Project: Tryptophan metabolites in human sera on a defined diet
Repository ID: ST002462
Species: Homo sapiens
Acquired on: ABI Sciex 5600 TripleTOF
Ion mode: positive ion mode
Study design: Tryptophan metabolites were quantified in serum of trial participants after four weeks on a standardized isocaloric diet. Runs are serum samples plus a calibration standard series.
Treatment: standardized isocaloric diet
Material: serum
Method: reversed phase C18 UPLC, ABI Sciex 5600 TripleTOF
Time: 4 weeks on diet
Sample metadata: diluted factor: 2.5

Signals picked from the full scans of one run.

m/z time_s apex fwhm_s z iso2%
337.310 773 3.6e2 11 - -
409.267 773 3.4e2 37 - -
315.252 773 3.1e2 41 - -
374.271 773 2.7e2 14 - -
483.408 773 2.5e2 14 - -
399.366 773 2.3e2 18 - -
351.217 773 2.1e2 34 - -
373.297 775 7.7e2 7 - -
349.322 775 6.7e2 12 - -
351.323 775 6.5e2 41 - -
412.379 775 5.4e2 14 - -
341.281 775 4.3e2 53 - -
361.309 775 4.0e2 16 - -
396.286 775 4.0e2 14 - -
350.331 775 3.5e2 30 - -
212.186 775 3.4e2 11 - -
197.173 775 3.0e2 21 - -
149.145 775 2.0e2 21 - -
320.256 775 1.9e2 18 - -
179.160 775 1.7e2 18 - -
161.147 775 1.4e2 16 - -
186.167 775 1.1e2 18 - -
269.203 777 5.0e2 9 - -
344.284 777 4.7e2 23 - -
334.273 777 3.2e2 12 - -
320.253 777 3.0e2 23 - -
301.173 777 2.5e2 21 - -
337.203 777 2.4e2 41 - -
263.191 777 2.3e2 55 - -
188.073 777 1.8e2 51 - -
139.124 777 1.8e2 28 - -
389.347 777 1.7e2 23 - -
229.220 777 1.6e2 25 - -
329.268 780 7.5e2 14 - -
358.322 780 7.3e2 11 - -
299.253 780 5.1e2 30 - -
124.097 780 5.0e2 51 - -
163.127 780 4.2e2 9 - -
296.217 780 4.1e2 16 - -
80.055 780 4.0e2 14 - -
